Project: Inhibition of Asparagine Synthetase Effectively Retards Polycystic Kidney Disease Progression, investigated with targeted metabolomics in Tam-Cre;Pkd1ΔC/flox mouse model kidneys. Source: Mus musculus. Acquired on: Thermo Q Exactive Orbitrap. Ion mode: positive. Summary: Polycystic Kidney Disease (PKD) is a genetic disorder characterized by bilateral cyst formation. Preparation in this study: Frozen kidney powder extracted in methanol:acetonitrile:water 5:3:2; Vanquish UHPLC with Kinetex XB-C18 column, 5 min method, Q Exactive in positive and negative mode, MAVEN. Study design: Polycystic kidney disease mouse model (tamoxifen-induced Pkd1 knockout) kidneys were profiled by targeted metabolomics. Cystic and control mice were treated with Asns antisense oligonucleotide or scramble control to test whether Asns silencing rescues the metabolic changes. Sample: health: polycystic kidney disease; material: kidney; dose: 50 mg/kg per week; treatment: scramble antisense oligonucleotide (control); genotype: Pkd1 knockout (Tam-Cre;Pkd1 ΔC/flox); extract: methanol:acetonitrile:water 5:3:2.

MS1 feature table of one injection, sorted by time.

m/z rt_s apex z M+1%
574.639 140 9.0e4 - -
83.061 140 8.3e4 - -
554.116 140 8.2e4 - -
759.840 140 7.8e4 - -
774.851 140 6.4e4 - -
546.364 140 1.4e6 1 31
590.390 140 1.4e6 1 33
452.373 140 1.1e6 - -
840.568 140 7.8e5 1 48
639.372 140 6.4e5 1 30
616.463 140 5.6e5 1 29
572.437 140 4.8e5 1 29
845.523 140 3.2e5 - -
551.894 140 1.6e5 - -
243.135 140 1.6e5 - -
375.214 140 1.6e5 - -
343.245 140 1.4e5 - -
338.290 140 1.4e5 - -
286.310 140 1.4e5 - -
577.392 140 1.3e5 - -
434.256 140 1.1e5 - -
745.165 140 1.1e5 - -
746.817 140 9.7e4 3 87
585.897 140 7.5e4 - -
125.084 140 6.5e4 - -
796.542 141 1.4e6 1 44
463.267 141 1.2e6 1 25
502.338 141 1.1e6 1 29
458.311 141 7.6e5 1 23
595.345 141 6.5e5 1 32
419.240 141 4.8e5 1 21
801.497 141 4.3e5 1 45
414.285 141 3.5e5 1 24
370.259 141 1.5e5 - -
730.490 141 1.3e5 3 102
300.290 141 1.3e5 - -
299.219 141 1.2e5 - -
277.237 141 1.2e5 - -
732.142 141 9.5e4 - -
530.369 141 8.6e4 - -
294.264 141 8.5e4 - -
523.267 141 6.6e4 - -
507.293 141 1.0e6 1 29
551.319 141 7.8e5 1 34
267.172 141 4.0e5 - -
715.815 141 1.4e5 3 119
486.343 141 9.5e4 - -
575.628 141 7.4e4 - -
760.175 141 6.9e4 - -
757.471 141 8.8e5 1 43
528.411 141 4.1e5 1 26
235.169 141 3.7e5 - -
453.377 141 2.7e5 - -
773.445 141 1.6e5 1 44
83.613 141 1.6e5 - -
124.051 141 1.1e5 - -
717.466 141 9.9e4 - -
745.834 141 6.9e4 - -
479.241 141 6.6e4 - -
535.037 141 5.9e4 - -
729.419 141 3.8e5 - -
78.722 141 3.5e5 - -
701.139 141 2.0e5 3 100
533.366 141 1.4e5 - -
745.500 141 1.3e5 - -
718.135 141 9.3e4 - -
116.071 141 7.5e4 - -
440.358 142 8.2e5 1 23
685.393 142 5.0e5 1 43
484.384 142 4.1e5 1 27
372.347 142 3.6e5 - -
200.201 142 2.3e5 - -
688.115 142 2.2e5 3 88
647.437 142 1.8e5 - -
489.340 142 1.5e5 - -
204.138 142 1.5e5 - -
732.476 142 1.1e5 3 78
703.460 142 1.0e5 - -
90.008 142 8.4e4 - -
73.830 142 6.4e5 - -
162.104 142 4.9e5 - -
445.314 142 4.7e5 1 21
417.345 142 4.4e5 1 28
379.305 142 3.8e5 - -
198.185 142 3.0e5 - -
692.495 142 2.6e5 - -
73.941 142 2.3e5 - -
702.791 142 2.2e5 - -
671.788 142 2.1e5 3 103
673.440 142 2.1e5 3 93
686.464 142 1.9e5 3 121
365.136 142 1.8e5 - -
529.881 142 1.5e5 2 63
468.389 142 6.4e4 - -
68.938 142 9.3e5 - -
648.468 142 3.6e5 - -
69.049 142 3.3e5 - -
603.411 142 2.8e5 1 44
424.363 142 2.8e5 - -
174.128 142 2.8e5 - -
69.488 142 2.5e5 - -
175.098 142 1.7e5 - -
158.096 142 1.7e5 - -
717.801 142 1.3e5 - -
414.358 142 1.2e5 - -
316.248 142 1.2e5 - -
660.751 142 6.9e4 - -
380.337 143 7.7e5 1 22
641.367 143 6.8e5 - -
478.322 143 4.7e5 1 37
527.403 143 2.1e5 2 62
658.765 143 2.0e5 3 114
657.113 143 1.8e5 3 160
373.235 143 1.1e5 - -
385.347 143 1.0e5 - -
373.350 143 9.7e4 - -
770.563 143 6.4e4 - -
719.571 143 6.1e4 - -
597.340 143 1.1e6 1 30
123.079 143 8.7e5 - -
179.093 143 8.0e5 - -
604.442 143 7.2e5 - -
336.311 143 5.2e5 - -
334.295 143 4.6e5 - -
559.384 143 4.1e5 - -
378.321 143 3.6e5 - -
161.082 143 3.4e5 - -
100.040 143 3.3e5 - -
96.056 143 2.4e5 - -
117.066 143 2.0e5 - -
121.064 143 1.6e5 - -
152.082 143 1.5e5 - -
197.103 143 1.4e5 - -
178.109 143 1.2e5 - -
165.077 143 1.1e5 - -
329.209 143 1.1e5 - -
422.348 143 1.0e5 - -
162.090 143 9.9e4 - -
177.077 143 9.7e4 - -
188.093 143 9.6e4 - -
176.093 143 8.8e4 - -
118.050 143 8.7e4 - -
754.538 143 8.7e4 - -
225.098 143 6.8e4 - -
858.601 143 6.4e4 - -
560.416 143 7.7e5 1 42
553.314 143 7.4e5 1 31
515.358 143 5.1e5 1 30
166.097 143 3.6e5 - -
558.400 143 3.6e5 - -
514.374 143 3.5e5 - -
149.082 143 3.4e5 - -
176.106 143 3.0e5 - -
627.762 143 2.1e5 3 105
192.124 143 1.5e5 - -
68.049 143 1.4e5 - -
200.093 143 1.3e5 - -
672.456 143 1.2e5 3 84
154.097 143 1.2e5 - -
194.140 143 1.2e5 - -
133.097 143 7.4e4 - -
112.063 143 7.0e4 - -
516.390 143 1.2e6 1 35
471.332 143 6.8e5 1 31
239.664 143 2.0e5 - -
269.209 143 1.9e5 - -
642.438 143 1.8e5 3 141
615.407 143 1.4e5 - -
247.227 143 1.3e5 - -
660.416 143 1.1e5 - -
86.060 143 1.0e5 - -
163.991 143 8.9e4 - -
646.075 143 6.8e4 - -
255.232 143 6.0e4 - -
110.071 144 1.3e6 - -
87.092 144 1.3e6 - -
128.118 144 1.0e6 1 8
97.076 144 1.0e6 - -
126.103 144 9.3e5 - -
427.305 144 7.9e5 1 24
421.234 144 7.9e5 1 21
111.092 144 7.6e5 - -
509.288 144 6.8e5 1 24
112.087 144 5.4e5 - -
465.261 144 4.8e5 1 33
99.092 144 3.1e5 - -
613.421 144 2.5e5 - -
88.076 144 2.2e5 - -
221.154 144 2.2e5 - -
644.089 144 1.9e5 3 95
629.414 144 1.7e5 3 108
125.107 144 1.3e5 - -
142.098 144 1.3e5 - -
613.755 144 1.2e5 - -
84.056 144 1.1e5 - -
142.134 144 7.1e4 - -
472.363 144 1.5e6 1 30
470.348 144 5.2e5 1 32
122.071 144 5.2e5 - -
98.071 144 3.3e5 - -
125.071 144 2.2e5 - -
101.108 144 1.8e5 - -
82.053 144 1.6e5 - -
200.201 144 1.4e5 - -
508.369 144 7.8e4 - -
86.097 144 7.2e4 - -
383.279 144 1.4e6 1 24
428.337 144 1.3e6 1 27
426.321 144 1.0e6 1 22
136.087 144 3.0e5 - -
377.209 144 2.9e5 - -
70.065 144 2.5e5 - -
614.738 144 2.1e5 3 82
115.087 144 1.4e5 - -
100.059 144 1.2e5 - -
137.082 144 1.0e5 - -
108.056 144 9.8e4 - -
616.390 144 9.0e4 3 69
119.082 144 6.6e4 - -
384.311 144 7.2e5 1 20
382.295 144 5.3e5 - -
227.128 144 3.6e5 - -
598.411 144 2.3e5 3 77
613.086 144 2.1e5 - -
148.087 144 1.4e5 - -
716.523 144 8.7e4 - -
288.199 145 2.9e5 - -
583.736 145 2.0e5 3 122
585.387 145 1.7e5 3 132
505.390 145 1.6e5 2 64
387.214 145 7.2e4 - -
279.159 145 1.1e6 1 16
149.023 145 3.2e5 - -
570.712 145 2.0e5 3 72
600.063 145 1.7e5 3 116
556.036 145 1.5e5 3 96
507.867 145 1.4e5 - -
845.075 145 9.2e4 - -
205.086 145 7.4e4 - -
587.373 145 7.3e4 - -
866.587 145 6.5e4 - -
131.082 145 2.5e5 - -
96.068 145 2.5e5 - -
569.060 145 2.2e5 3 106
554.385 145 2.0e5 3 92
72.044 145 1.5e5 - -
599.080 145 1.0e5 - -
398.363 145 9.5e4 - -
539.709 146 1.7e5 3 65
572.364 146 5.8e4 - -
111.020 146 9.4e5 - -
177.164 146 4.1e5 - -
195.174 146 2.7e5 - -
258.243 146 1.1e5 - -
557.688 146 6.4e4 3 65
748.528 146 5.2e5 - -
648.432 146 2.0e5 1 41
478.293 146 1.3e5 - -
525.034 146 1.1e5 3 64
526.686 146 1.1e5 3 68
573.358 146 1.1e5 - -
415.303 146 1.0e5 - -
575.836 146 9.1e4 - -
779.036 146 6.8e4 - -
852.552 146 6.5e4 - -
800.547 146 6.3e4 2 113
371.277 146 1.9e5 - -
541.361 146 1.1e5 3 96
104.107 146 1.1e5 - -
756.522 146 6.6e4 2 105
409.196 146 6.0e4 - -
604.406 147 1.9e5 1 41
485.854 147 1.1e5 2 62
483.376 147 1.0e5 - -
551.345 147 8.6e4 - -
366.321 147 1.5e5 - -
778.536 147 1.1e5 - -
658.474 147 8.1e4 - -
641.411 147 7.4e4 - -
512.010 147 6.5e4 - -
560.379 147 2.5e5 1 28
663.393 147 1.1e5 - -
734.509 147 9.4e4 2 73
712.495 147 8.2e4 - -
349.295 147 8.0e4 - -
565.335 147 7.9e4 - -
614.447 147 1.1e5 - -
371.101 147 1.0e5 - -
305.269 147 7.6e4 - -
235.169 147 6.3e4 - -
516.353 148 3.1e5 1 28
521.308 148 1.4e5 - -
99.014 148 6.5e4 - -
502.293 148 1.2e6 1 25
570.421 148 1.5e5 - -
524.275 148 1.4e5 1 32
385.256 148 6.8e4 - -
712.997 148 6.5e4 - -
727.500 148 6.4e4 2 123
472.327 148 2.8e5 1 31
526.395 148 1.6e5 - -
380.301 148 9.4e4 - -
705.487 148 7.9e4 2 78
283.263 148 7.1e4 - -
278.610 148 7.1e4 - -
477.282 148 2.2e5 - -
327.251 148 1.7e5 - -
322.295 148 1.3e5 - -
722.506 148 8.6e4 1 43
690.482 148 6.8e4 2 70
90.008 148 6.2e4 - -
433.256 149 2.2e5 - -
487.324 149 1.9e5 1 25
678.479 149 1.5e5 1 33
482.369 149 1.5e5 - -
683.474 149 9.4e4 2 73
299.258 149 6.8e4 - -
618.421 149 6.0e4 - -
668.469 149 5.9e4 - -
443.298 149 3.1e5 - -
315.174 149 2.6e5 1 30
428.301 149 2.0e5 - -
438.343 149 1.8e5 - -
336.274 149 6.1e4 - -
425.215 149 7.3e5 1 22
399.272 149 3.2e5 1 21
634.453 149 1.7e5 - -
394.316 149 1.6e5 - -
440.385 149 1.1e5 - -
542.427 149 1.0e5 - -
661.461 149 9.6e4 - -
574.395 149 8.5e4 - -
462.367 149 8.3e4 - -
448.291 149 6.7e4 - -
646.957 149 6.0e4 - -
285.334 150 5.8e5 - -
355.245 150 2.8e5 - -
350.290 150 1.0e5 - -
389.230 150 8.8e4 - -
384.274 150 8.1e4 - -
401.727 150 6.1e4 - -
590.426 150 1.5e5 1 31
639.448 150 8.9e4 - -
595.382 150 6.7e4 - -
226.217 150 5.9e4 - -
111.522 150 9.8e4 - -
546.400 150 2.1e5 1 31
617.434 150 9.2e4 - -
507.329 151 2.0e5 1 23
551.356 151 8.1e4 - -
558.403 151 7.5e4 - -
586.453 151 7.4e4 - -
352.230 151 2.8e5 1 18
637.494 151 2.4e5 1 45
502.374 151 2.4e5 1 24
659.476 151 1.3e5 - -
595.421 151 9.8e4 2 67
463.303 151 2.6e5 1 22
458.348 151 2.2e5 1 29
419.277 151 1.8e5 1 26
414.321 151 1.3e5 1 28
190.135 151 4.2e5 1 13
573.408 151 9.3e4 2 97
99.014 151 8.1e4 - -
163.112 151 7.5e4 - -
575.886 151 5.8e4 - -
498.400 152 1.2e5 - -
375.251 152 7.9e4 - -
370.295 152 6.7e4 - -
454.374 152 1.7e5 - -
551.395 152 1.6e5 2 54
482.369 152 6.6e4 - -
529.382 152 1.3e5 2 74
459.329 152 7.7e4 - -
415.303 153 1.5e5 - -
410.348 153 1.4e5 - -
531.860 153 9.4e4 - -
214.217 153 8.5e4 - -
509.846 153 7.8e4 - -
366.321 153 1.5e5 - -
507.369 153 1.4e5 2 67
371.277 153 1.4e5 - -
480.157 153 7.4e4 - -
144.982 153 6.3e5 - -
485.356 153 2.0e5 2 44
463.131 153 1.2e5 - -
487.833 153 1.1e5 - -
305.269 153 1.0e5 - -
104.107 153 8.3e4 - -
470.350 153 6.7e4 - -
485.113 153 6.2e4 - -
327.251 154 2.0e5 - -
322.295 154 1.3e5 - -
463.343 154 1.9e5 2 60
465.820 154 1.5e5 2 45
553.390 154 1.5e6 1 32
151.098 154 3.5e5 - -
155.129 154 2.6e5 - -
169.145 154 1.3e5 - -
441.330 154 1.1e5 2 42
